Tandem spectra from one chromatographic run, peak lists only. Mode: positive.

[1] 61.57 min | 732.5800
Mass	INTENSITY
95.0855	25
97.1010	14
109.1008	22
111.1170	13
121.1009	10
124.9992	18
135.1167	17
184.0729	999
266.2542	12
294.3132	25
295.3173	25
339.2885	231
340.2920	328
341.2946	188
367.3190	33
368.3236	53
369.3265	26
392.2912	26
393.2948	46
394.2955	15
591.5692	41

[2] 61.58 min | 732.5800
Mass	INTENSITY
184.1349	87
364.4176	152
365.4293	149
366.4356	47
392.4532	859
393.4711	999
394.4447	294
591.7604	767
592.6884	21
713.8153	287
714.8157	181

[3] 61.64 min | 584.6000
Mass	INTENSITY
100.0755	9
282.3142	12
296.3304	56
299.3177	74
300.3256	17
310.3107	8
310.3454	11
312.3251	11
328.3203	24
338.3430	9
338.3734	8
352.3928	9
356.3514	687
370.3668	41
384.3825	41
398.3990	16
412.4141	16
426.4297	10
468.4743	8
550.5913	18
566.5859	116
584.5961	999

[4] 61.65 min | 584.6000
Mass	INTENSITY
357.2655	45
426.7015	15
454.7021	10
524.8041	11
548.8251	26
550.8421	32
565.9481	23
566.8267	999
567.7925	53

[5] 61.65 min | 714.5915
Mass	INTENSITY
551.7477	100
568.9625	94
569.9078	91
573.7034	170
582.8902	91
583.8990	115
596.9114	999
597.9113	900
602.8633	67
627.8266	297
654.8701	67
655.8458	67
656.8645	135
657.7664	175
658.8577	82
669.8442	141
677.9714	728
678.9474	259
679.9519	91
695.8936	761
696.9370	891
697.8481	155

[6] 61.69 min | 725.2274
Mass	INTENSITY
362.6767	55
364.3619	140
390.4260	182
519.6770	73
577.6863	43
603.7576	87
623.8361	45
650.6416	44
651.8611	69
661.9417	42
666.8923	150
667.7692	78
668.7437	257
669.7162	999
678.9915	80
680.0164	60
681.8217	176
682.8627	84
689.9213	121
694.0436	42
706.8479	686
707.8999	674

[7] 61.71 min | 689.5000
Mass	INTENSITY
149.0447	48
223.0805	47
343.0150	52
344.0155	54
356.0700	54
357.0670	99
358.0673	118
359.0632	60
360.0313	60
361.0257	128
362.0258	135
363.0233	92
364.0228	45
387.2076	84
431.0861	70
432.0867	131
433.0839	91
434.0841	85
443.2700	163
521.3174	247
577.3797	879
633.4427	999

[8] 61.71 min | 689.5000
Mass	INTENSITY
343.2394	15
344.2244	21
345.2113	10
356.2937	11
357.2813	29
358.2697	22
359.2575	14
429.3455	11
430.3371	37
431.3212	85
432.2996	158
433.3097	109
434.3080	111
499.5756	10
577.6243	25
633.6475	999
634.4794	77
670.8773	12
671.9526	31

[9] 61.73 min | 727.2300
Mass	INTENSITY
339.7175	84
391.6900	64
403.6524	71
420.3757	68
426.4673	63
452.9901	69
515.8732	76
525.9089	66
585.8643	105
595.8826	391
596.9398	773
604.9186	88
610.9626	81
623.0425	64
627.7563	999
628.8922	437
668.8469	76
671.1891	125
671.8584	156
694.0402	130
708.7546	541
709.9193	435

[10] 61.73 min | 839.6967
Mass	INTENSITY
184.1334	999
468.6848	157
469.6673	228
632.7728	14
654.8545	16
656.8354	25
699.9508	45
700.9003	39
726.9386	47
727.8855	31
752.9528	15
762.8933	13
779.8082	77
780.8499	228
783.6466	23
792.9084	13
821.8875	352
822.8805	23

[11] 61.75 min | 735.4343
Mass	INTENSITY
184.1691	969
185.0905	124
322.2083	355
378.8999	151
380.4651	45
495.5611	66
591.8499	102
592.8254	250
593.8100	999
594.8080	288
615.8458	106
637.8326	234
676.8643	44
677.9800	45
679.8723	64
688.9449	60
689.7771	669
690.7699	541
700.1133	47
716.8925	271
718.0535	646
718.7097	545

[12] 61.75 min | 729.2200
Mass	INTENSITY
390.4237	999
391.4253	232
584.8264	11
587.8334	22
596.9513	19
597.8641	117
612.3377	14
612.9598	93
627.8568	14
629.7352	12
671.9281	11
673.8315	22
683.7782	12
710.8214	171
711.8943	134
713.0126	12

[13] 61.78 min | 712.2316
Mass	INTENSITY
266.2835	178
267.2872	34
294.3146	999
295.3182	176
342.3690	20
343.3752	20
352.3931	72
368.3900	14
370.4027	21
382.3709	14
462.8355	12
526.5185	18
568.5623	21
610.5516	27
624.6255	16
636.6667	12
638.6370	22
656.4704	14
666.6804	12
676.7001	35
677.8984	13
694.7087	30

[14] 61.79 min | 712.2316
Mass	INTENSITY
371.7387	90
430.2790	91
439.3649	109
540.8291	106
551.6442	120
566.7939	96
581.8290	172
595.9871	153
610.8163	221
611.8882	138
624.8726	91
639.1689	130
652.8457	107
654.7784	127
655.6927	91
656.7825	353
657.8882	213
667.8063	162
676.9406	999
677.8901	383
694.8844	839
695.9635	694

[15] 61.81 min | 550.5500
Mass	INTENSITY
123.0948	67
137.1800	47
221.2022	75
239.2798	388
240.1612	28
294.6834	33
369.2591	32
407.6705	31
492.6809	34
493.7229	68
494.7824	224
495.5747	67
508.7970	29
514.7864	52
515.7079	93
518.7391	67
521.5329	17
522.7136	31
531.7971	32
532.7714	484
533.6772	999
534.5037	30

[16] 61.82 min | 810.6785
Mass	INTENSITY
95.0848	14
120.9657	26
124.9994	21
138.1278	13
146.9814	372
184.0729	999
207.9975	136
252.2686	36
264.2680	148
309.2797	13
587.5906	16
603.5330	33
605.5460	87
626.5839	178
627.5883	997
630.6051	17
638.5543	12
685.2130	12
686.1974	18
750.5724	37
751.5816	482
754.5024	12

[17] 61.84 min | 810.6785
Mass	INTENSITY
184.0865	37
625.7601	10
627.7998	71
629.9064	11
630.8300	115
648.8203	47
669.9696	32
698.8730	18
750.8545	87
751.8247	999
752.9150	27
754.7548	37
792.8728	236
793.9053	17

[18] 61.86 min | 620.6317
Mass	INTENSITY
261.2979	23
262.2862	24
265.3348	55
564.6339	58
602.0615	69
602.7942	999
603.6968	59

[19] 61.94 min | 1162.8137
Mass	INTENSITY
538.7571	238
558.6362	289
560.5123	267
586.6577	231
629.2113	247
657.9052	649
658.9307	772
676.0455	866
676.8863	792
690.8792	272
820.3206	197
837.8457	486
849.8563	284
862.9357	322
918.9442	266
1000.1974	250
1001.2039	280
1051.2169	370
1096.3806	526
1102.3782	169
1103.1714	394
1145.2959	999

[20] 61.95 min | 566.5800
Mass	INTENSITY
508.8378	18
510.6082	31
520.8087	46
530.7639	30
536.8373	54
537.7971	159
538.7982	52
547.7708	72
548.8026	999
549.7511	155

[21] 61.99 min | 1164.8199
Mass	INTENSITY
395.8902	264
406.6837	291
412.4706	435
511.6559	269
555.0427	376
575.5632	582
597.8140	999
603.8647	555
625.2073	264
660.7843	469
776.2253	357
929.0826	329
939.1553	361
988.3904	401
989.9113	455
1003.1554	286
1033.2402	355
1089.3420	352
1137.2352	432
1147.5892	324
1148.2955	284
1157.1013	313

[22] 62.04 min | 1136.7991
Mass	INTENSITY
493.7835	98
552.8781	139
557.6436	115
559.7809	93
618.9604	107
621.0424	104
631.1100	237
632.1467	287
632.9396	536
649.0524	335
649.9711	341
650.9653	999
812.9974	252
905.0721	129
913.3057	91
960.8589	103
975.1249	312
1025.2285	260
1061.2358	101
1076.9392	105
1105.2509	90
1119.2734	207

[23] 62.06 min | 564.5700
Mass	INTENSITY
266.1315	33
383.3199	16
439.3348	88
477.7863	15
504.7882	19
505.8509	16
506.7756	51
507.7274	24
509.5462	117
519.7877	34
520.8771	14
521.8377	18
522.7563	18
527.8318	29
528.8370	42
531.7748	14
535.9296	20
536.8243	999
537.7789	204
545.7713	153
546.8123	438
547.7297	150

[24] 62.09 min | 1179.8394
Mass	INTENSITY
546.7546	298
554.4570	289
604.7738	426
619.6409	259
620.6707	300
695.1693	345
739.5437	339
780.7700	394
806.8457	340
839.0938	517
899.0470	241
930.0360	348
938.1205	241
965.5388	404
1052.0043	283
1052.6536	404
1061.0621	485
1068.1444	415
1108.5511	314
1149.4221	416
1162.7148	337
1163.4594	999

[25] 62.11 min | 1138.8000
Mass	INTENSITY
438.2255	243
461.5441	212
498.5861	330
529.6628	271
535.5696	210
556.4297	346
633.9584	262
634.9543	306
650.8663	249
652.0652	306
663.1260	229
700.6255	228
752.9648	309
826.8483	421
854.8932	233
882.8315	276
993.3662	307
1000.4557	252
1027.1549	502
1065.3062	229
1075.0613	330
1121.1982	999

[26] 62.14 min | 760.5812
Mass	INTENSITY
184.1261	999
184.7874	121
395.4824	18
478.6670	11
496.5813	14
575.7085	15
617.8143	20
618.8699	55
619.8173	198
702.8419	10
741.9208	46
742.9423	62

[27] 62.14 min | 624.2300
Mass	INTENSITY
149.0447	397
167.0551	146
207.0305	26
209.0113	35
221.0839	999
223.0640	19
225.0425	708
227.0219	40
239.0945	677
281.0505	192
295.1025	649
299.0612	349
300.3264	13
313.1131	113
341.0177	14
355.0695	100
359.0281	39
369.1210	266
429.0884	20
443.1411	13
605.6417	83
606.6543	49

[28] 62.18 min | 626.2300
Mass	INTENSITY
149.0443	588
151.0412	142
167.0550	243
221.0834	999
222.0838	278
223.0796	412
225.0421	924
226.0418	219
227.0386	412
239.0939	713
240.0952	181
241.0904	293
281.0505	158
283.0466	116
295.1018	417
296.1031	136
297.0999	286
299.0601	291
300.0614	149
301.0577	246
369.1198	109
371.1177	142

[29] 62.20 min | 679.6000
Mass	INTENSITY
106.9108	15
111.1177	15
184.0733	35
296.3281	20
384.1432	28
385.1459	24
440.2072	104
441.2086	89
457.0761	16
465.2202	17
496.2659	19
497.2764	18
509.2870	29
510.2834	143
511.2875	207
565.3412	65
566.3459	451
567.3496	999
619.6467	50
622.4126	47
623.4111	246
661.6685	23

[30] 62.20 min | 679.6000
Mass	INTENSITY
566.5577	41
567.5717	97
619.9807	36
621.8712	44
622.6717	227
623.6212	999
624.5713	32
643.8378	12
645.0161	18
660.9470	46
661.8830	115
662.8162	33

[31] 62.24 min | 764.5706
Mass	INTENSITY
184.1681	999
185.1343	401
464.6674	91
467.6749	460
493.7233	114
575.7592	359
578.8762	220
579.7386	593
623.9045	193
677.7976	254
687.8956	107
702.0730	145
705.0001	137
706.9830	237
707.8080	275
708.8003	202
718.0232	92
721.7805	123
729.9467	241
745.9908	642
746.9352	884
747.8539	468

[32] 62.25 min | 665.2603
Mass	INTENSITY
551.5840	35
552.5518	131
553.6624	42
604.9743	15
606.9121	49
607.7045	117
608.6505	999
609.6387	497
610.7697	13
616.8387	27
617.8677	451
618.8809	123
620.0393	17
628.8707	54
629.7800	52
630.8069	12
646.8991	456
647.8928	280
648.8677	17

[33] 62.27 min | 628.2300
Mass	INTENSITY
221.1979	177
222.1668	96
223.1356	296
224.1194	76
225.1260	52
295.2013	93
296.1878	93
297.2005	363
298.2408	113
299.1728	130
369.2632	65
370.3781	100
371.2472	279
372.2347	155
373.2604	197
445.3150	72
446.3024	91
447.2788	108
521.3759	52
571.5891	49
609.8143	235
611.2708	999

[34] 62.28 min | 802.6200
Mass	INTENSITY
184.1328	111
185.0977	21
659.8469	72
660.8859	129
661.8534	999
662.6077	31
678.9409	23
784.9885	24

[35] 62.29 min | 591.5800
Mass	INTENSITY
95.0853	33
97.1010	27
107.0853	21
109.1008	51
111.1165	19
121.1009	13
123.1164	39
125.0592	20
125.1320	16
135.1166	13
137.1324	18
149.1327	13
151.1111	15
167.1062	12
479.4000	46
534.4561	12
535.4624	999
545.5659	17
573.5588	17

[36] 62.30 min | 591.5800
Mass	INTENSITY
279.3130	16
465.7085	11
531.8373	15
533.7687	13
534.9697	36
535.6897	999
536.3929	56
537.4439	13
545.8228	42
555.9042	28
559.8697	16
572.8897	27
573.8104	238
574.7235	40

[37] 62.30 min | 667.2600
Mass	INTENSITY
149.1365	57
157.8602	63
167.0009	63
175.9292	89
184.0215	65
234.9791	64
258.1590	80
264.2678	89
295.2995	101
323.3279	176
356.3931	82
520.3608	61
522.2833	67
555.3935	451
557.9468	60
578.6227	93
585.4959	62
611.4589	999

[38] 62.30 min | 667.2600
Mass	INTENSITY
465.8076	52
550.7908	48
555.5936	35
578.8965	86
579.9402	58
604.8527	26
606.8899	44
608.9411	36
609.7367	94
610.7105	162
611.6588	999
612.9814	27
619.9514	84
620.9631	44
621.9971	34
631.3246	29
631.9548	88
632.9772	39
634.8189	32
648.9486	733
649.8566	550
650.9510	88

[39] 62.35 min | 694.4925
Mass	INTENSITY
522.8198	31
538.8354	105
539.7662	39
545.5712	35
552.7109	24
594.9274	36
595.9332	41
606.8442	31
608.9049	41
618.8438	27
620.8605	31
634.2007	27
635.0648	46
636.8668	101
637.7983	62
638.7877	74
659.0601	41
659.9218	30
662.8220	22
675.9457	227
676.9020	999
677.7839	149

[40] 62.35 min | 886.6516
Mass	INTENSITY
184.2271	53
210.1986	999
210.9666	56
246.1789	435
547.8114	64
588.9661	58
629.7513	47
635.6409	98
661.7802	47
701.8835	304
745.9054	73
774.0149	281
775.0389	129
799.9514	112
825.9261	69
827.1208	150
828.0404	67
828.9846	103
839.0724	49
855.0123	85
868.0497	413
869.0243	531

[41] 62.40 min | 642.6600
Mass	INTENSITY
264.2680	249
296.3303	668
297.3339	999
298.3368	388
438.4965	130
451.5042	131
469.4797	532
470.4828	498
483.4954	700
484.4982	813
497.5115	599
498.5138	748
511.5256	513
512.5293	741
525.5427	497
526.5462	669
539.5569	418
540.5605	723
553.5724	215
554.5765	387
623.6523	172
624.6549	438

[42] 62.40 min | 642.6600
Mass	INTENSITY
452.7024	64
468.6791	64
469.6819	140
470.6678	84
482.6891	83
483.6646	239
484.7502	162
496.7573	68
497.7039	188
498.6982	130
510.7398	60
511.7544	176
512.7513	142
525.7361	150
526.7592	147
539.7772	141
540.7641	137
553.8168	87
554.8760	87
586.6755	152
623.8906	842
624.8720	999

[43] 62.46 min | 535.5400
Mass	INTENSITY
177.2062	29
408.6789	28
459.7578	56
461.6643	27
477.7965	46
478.8228	31
489.7685	22
493.6877	51
499.7257	198
516.7578	170
517.7416	999
518.6987	63

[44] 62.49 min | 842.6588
Mass	INTENSITY
184.1789	999
185.2042	120
578.7814	10
657.9417	27
658.8442	362
783.9360	11
785.9839	10
826.0168	36

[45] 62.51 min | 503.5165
Mass	INTENSITY
123.1619	102
132.1363	44
133.1125	21
135.1537	27
151.1933	50
153.1608	36
167.1780	165
181.2151	28
281.1315	43
370.7212	25
389.6630	27
401.6972	19
415.5069	32
419.6703	30
429.7068	25
433.6634	20
445.6808	103
461.6695	19
484.9286	45
485.7006	999
486.4154	82
487.3030	18

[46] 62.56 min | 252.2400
Mass	INTENSITY
113.1052	29
140.1483	216
153.1318	300
155.1983	51
180.2123	999
180.8890	143

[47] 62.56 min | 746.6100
Mass	INTENSITY
184.0870	546
365.4409	16
366.3777	10
378.3072	11
392.3930	23
393.4296	30
394.4749	11
407.4485	15
603.6979	11
604.8096	16
605.7355	999
606.4804	45
689.8378	13
690.7869	12
714.9393	12
727.9611	55
728.8997	119
729.7335	16

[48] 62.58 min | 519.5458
Mass	INTENSITY
123.1327	53
137.1419	46
141.1291	15
151.1801	49
165.2059	58
179.2146	27
207.2446	32
211.2683	17
267.3146	32
361.4161	16
431.6619	17
461.6546	75
462.6613	28
475.7178	16
477.6743	30
487.7473	15
500.8009	107
501.7016	999
502.7344	42

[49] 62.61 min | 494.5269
Mass	INTENSITY
439.3939	172
475.7660	354
476.6866	999
477.7314	127

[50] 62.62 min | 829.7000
Mass	INTENSITY
184.1049	999
185.0727	316
186.1329	89
666.8461	12
686.8899	11
687.9342	16
688.9059	59
716.9253	14
717.8906	15
770.0238	23
770.9066	24
772.0420	14
773.9198	12
798.0391	17
811.1130	42
811.9805	394
812.7058	27

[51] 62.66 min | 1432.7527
Mass	INTENSITY
769.0765	452
793.2455	279
820.0311	268
827.6849	368
846.9545	348
852.9792	324
880.9587	324
942.9945	235
991.9232	230
1067.3538	999
1068.0928	291
1101.7732	337
1213.0834	240
1219.6183	646
1236.4464	266
1259.3959	454
1297.3373	397
1338.3053	237
1352.9458	425
1358.4664	270
1372.4579	342
1375.9022	237

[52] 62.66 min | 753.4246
Mass	INTENSITY
390.4480	586
391.4167	366
392.4309	85
414.4940	96
415.4578	80
625.9929	95
628.7951	800
629.8175	466
640.7290	152
641.7468	76
654.7380	136
665.8551	87
693.0133	72
695.7468	150
696.8063	999
697.8186	730
708.6205	117
709.7574	768
710.7424	439
734.8848	593
735.8395	869
736.7061	110

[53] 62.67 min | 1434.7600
Mass	INTENSITY
317.8284	304
422.1281	330
520.0986	404
733.8160	394
773.7264	274
776.9863	431
793.2612	662
869.1180	999
873.7261	388
897.0643	435
905.1023	289
1070.3145	627
1105.5438	366
1113.2234	293
1144.5151	270
1253.7686	316
1277.5298	273
1321.6544	265
1363.4150	532
1400.0968	794
1416.4908	741
1417.5857	511

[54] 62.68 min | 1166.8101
Mass	INTENSITY
525.9526	173
536.4395	150
563.5139	158
566.6255	190
583.7534	217
610.5258	203
681.0764	720
683.9401	164
710.9590	147
745.9954	154
786.1675	160
807.2069	205
861.0659	147
943.4692	164
1004.9633	161
1028.2924	185
1038.5028	201
1051.1412	293
1054.2477	338
1055.2454	386
1110.5623	190
1149.1906	999

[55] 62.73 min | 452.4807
Mass	INTENSITY
326.5595	317
434.5955	999
435.5636	405

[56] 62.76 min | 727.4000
Mass	INTENSITY
221.2529	67
234.8371	35
250.7991	31
292.7839	30
307.3649	42
340.2567	419
341.1669	223
342.1964	298
343.0089	85
368.7127	53
537.6035	39
561.9808	37
596.9794	105
667.6182	48
668.9478	30
669.7993	29
670.7983	152
671.7969	50
708.2684	51
708.9749	80
709.6516	774
710.5861	999

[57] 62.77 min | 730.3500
Mass	INTENSITY
184.1118	34
339.3983	246
364.3893	212
365.4343	36
366.3929	11
367.4452	63
390.4072	135
391.4197	148
392.4570	999
589.8640	25
598.9850	15
612.9062	47
669.8551	11
673.7970	21
674.7814	11
697.9926	11
711.8722	146
712.7610	214
713.7853	14

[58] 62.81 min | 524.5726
Mass	INTENSITY
97.1012	22
212.2002	55
216.2313	72
242.2837	171
244.2622	22
254.2836	85
268.2994	390
270.3149	99
272.2943	999
282.3147	94
296.3304	365
300.3253	916
328.3564	66
352.3925	56
356.3878	101
506.5246	518

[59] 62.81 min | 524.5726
Mass	INTENSITY
489.7885	53
505.8393	84
506.7881	999
507.7031	94

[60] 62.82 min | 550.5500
Mass	INTENSITY
269.7035	49
476.6707	60
492.7660	55
514.8348	56
519.7726	623
520.7650	318
522.8362	93
531.7677	171
532.7668	999
533.7356	483

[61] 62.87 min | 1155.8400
Mass	INTENSITY
498.6902	172
547.4539	126
551.4132	331
553.5986	345
569.6469	139
578.5723	154
697.4429	147
767.2075	169
770.8167	131
844.1343	162
896.6349	217
909.9958	129
961.3472	191
984.4363	158
999.3107	147
1001.9991	143
1017.1678	180
1044.1542	305
1096.3243	213
1124.4333	200
1138.1498	999
1139.0002	172

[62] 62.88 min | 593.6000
Mass	INTENSITY
239.2784	65
257.2716	71
266.3273	36
340.7009	36
519.8298	34
523.6662	46
533.7922	47
534.7878	33
535.6970	85
536.6827	564
537.7062	999
546.8340	38
547.7216	35
548.7638	46
551.7377	50
557.8474	70
562.8053	42
564.7960	59
565.7820	149
574.7928	289
575.7786	738
576.8266	876

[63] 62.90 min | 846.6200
Mass	INTENSITY
184.0940	43
185.0728	14
659.8268	37
660.8651	53
661.8267	999
662.7572	24
705.7427	22
787.8065	48
803.6501	15
828.0505	33
829.0977	53

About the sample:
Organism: Homo sapiens
MS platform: LTQ Orbitrap Velos
Preparation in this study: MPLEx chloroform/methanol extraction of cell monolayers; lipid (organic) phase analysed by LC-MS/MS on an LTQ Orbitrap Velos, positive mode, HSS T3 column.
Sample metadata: time: 0 h; material: primary human airway epithelial cells; treatment: mock infection; method: lipidomics LC-MS/MS positive mode, HSS T3 column, LTQ Orbitrap Velos
Dataset: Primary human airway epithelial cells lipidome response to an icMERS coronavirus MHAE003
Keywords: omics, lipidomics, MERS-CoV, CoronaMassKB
